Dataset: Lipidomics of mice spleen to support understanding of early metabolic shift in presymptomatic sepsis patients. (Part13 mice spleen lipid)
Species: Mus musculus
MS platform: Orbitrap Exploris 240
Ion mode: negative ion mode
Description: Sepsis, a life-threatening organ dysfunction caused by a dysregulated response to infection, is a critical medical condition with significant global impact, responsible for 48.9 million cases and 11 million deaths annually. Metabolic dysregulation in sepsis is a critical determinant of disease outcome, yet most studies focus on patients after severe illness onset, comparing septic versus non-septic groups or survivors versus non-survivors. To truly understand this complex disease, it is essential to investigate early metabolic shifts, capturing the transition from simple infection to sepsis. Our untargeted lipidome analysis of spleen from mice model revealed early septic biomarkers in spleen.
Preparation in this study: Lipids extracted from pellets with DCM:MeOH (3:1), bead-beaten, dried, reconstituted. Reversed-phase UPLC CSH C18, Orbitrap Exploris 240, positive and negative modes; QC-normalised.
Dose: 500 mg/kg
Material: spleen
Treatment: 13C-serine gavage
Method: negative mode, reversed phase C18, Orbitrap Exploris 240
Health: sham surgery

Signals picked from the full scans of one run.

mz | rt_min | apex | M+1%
1295.224 | 14.46 | 7.0e5 | -
241.056 | 14.46 | 6.0e5 | -
1234.256 | 14.46 | 5.9e5 | 91
378.918 | 14.46 | 5.1e5 | -
1356.191 | 14.46 | 4.6e5 | -
203.087 | 14.46 | 4.1e5 | -
1233.257 | 14.46 | 3.9e5 | -
310.931 | 14.46 | 3.5e5 | -
1408.324 | 14.46 | 2.6e5 | 116
1494.264 | 14.46 | 2.3e5 | 138
609.557 | 14.46 | 1.7e5 | 39
1266.231 | 14.46 | 1.6e5 | -
576.863 | 14.46 | 1.4e5 | -
1163.163 | 14.46 | 1.4e5 | -
1299.222 | 14.46 | 1.3e5 | -
242.943 | 14.47 | 5.7e5 | -
1490.227 | 14.47 | 2.9e5 | 57
1340.265 | 14.47 | 2.5e5 | 80
1474.207 | 14.48 | 6.7e5 | 130
1484.234 | 14.48 | 5.8e5 | -
760.607 | 14.49 | 1.1e5 | -
221.842 | 14.53 | 1.4e5 | -
215.868 | 14.53 | 1.1e5 | -
1383.111 | 14.54 | 2.1e5 | 123
205.840 | 14.54 | 1.6e5 | -
1382.109 | 14.54 | 1.4e5 | -
1361.209 | 14.55 | 4.6e5 | 119
1283.194 | 14.55 | 3.2e5 | 99
207.837 | 14.55 | 1.5e5 | -
263.889 | 14.55 | 1.1e5 | -
1289.190 | 14.55 | 1.1e5 | 63
694.635 | 14.56 | 7.3e5 | 44
1285.194 | 14.56 | 4.3e5 | 92
1311.202 | 14.56 | 4.2e5 | 89
711.625 | 14.56 | 1.9e5 | 48
261.892 | 14.56 | 1.5e5 | -
493.242 | 14.56 | 1.1e5 | -
684.607 | 14.57 | 2.5e5 | -
685.610 | 14.57 | 1.8e5 | 59
762.622 | 14.57 | 1.1e5 | 45
1162.164 | 14.58 | 2.9e5 | -
1115.210 | 14.58 | 1.2e5 | -
1340.192 | 14.59 | 6.4e5 | 112
1331.305 | 14.59 | 6.2e5 | 109
1233.257 | 14.59 | 5.8e5 | 113
1332.171 | 14.59 | 4.4e5 | 85
1350.233 | 14.59 | 4.0e5 | 102
1301.244 | 14.59 | 2.5e5 | -
1027.162 | 14.59 | 1.6e5 | 58
1356.167 | 14.59 | 1.5e5 | -
1117.211 | 14.59 | 1.2e5 | -
1330.171 | 14.60 | 2.2e5 | 113
1025.161 | 14.60 | 1.8e5 | -
1360.260 | 14.60 | 1.3e5 | -
748.402 | 14.61 | 2.2e5 | 38
1224.228 | 14.61 | 1.9e5 | -
1302.245 | 14.62 | 3.4e5 | 108
1225.226 | 14.62 | 2.6e5 | 82
219.846 | 14.62 | 1.8e5 | -
1306.211 | 14.62 | 1.2e5 | -
1324.141 | 14.62 | 1.1e5 | 94
670.591 | 14.66 | 2.7e5 | 44
697.610 | 14.66 | 1.6e5 | 43
1293.224 | 14.67 | 6.6e5 | 110
1482.343 | 14.67 | 1.9e5 | 124
582.880 | 14.67 | 1.9e5 | -
966.195 | 14.67 | 1.2e5 | 88
1100.273 | 14.67 | 1.1e5 | 68
225.025 | 14.68 | 9.5e5 | -
297.047 | 14.68 | 8.5e5 | -
1397.236 | 14.68 | 6.9e5 | 124
203.087 | 14.68 | 5.3e5 | -
240.058 | 14.68 | 4.2e5 | -
1174.289 | 14.68 | 4.2e5 | 103
241.057 | 14.68 | 3.5e5 | -
1173.289 | 14.68 | 3.4e5 | -
387.097 | 14.68 | 2.8e5 | 25
446.905 | 14.68 | 2.6e5 | -
1495.360 | 14.68 | 2.2e5 | 94
298.047 | 14.68 | 1.8e5 | -
299.044 | 14.68 | 1.8e5 | -
203.074 | 14.68 | 1.5e5 | -
1249.308 | 14.68 | 1.5e5 | 65
951.234 | 14.68 | 1.3e5 | 66
650.867 | 14.68 | 1.2e5 | -
877.216 | 14.68 | 1.1e5 | 52
1218.135 | 14.69 | 7.9e5 | 101
1311.187 | 14.69 | 3.5e5 | -
1237.147 | 14.69 | 1.5e5 | 72
1236.148 | 14.69 | 1.2e5 | -
368.889 | 14.70 | 1.5e5 | -
746.138 | 14.70 | 1.2e5 | 43
1223.132 | 14.70 | 1.1e5 | 50
743.139 | 14.71 | 4.8e5 | 63
1436.210 | 14.71 | 1.2e5 | -
1375.245 | 14.73 | 1.3e5 | 73
1298.172 | 14.74 | 1.9e5 | 77
1306.203 | 14.74 | 1.2e5 | -
1289.276 | 14.74 | 1.1e5 | 68
299.002 | 14.75 | 1.5e5 | -
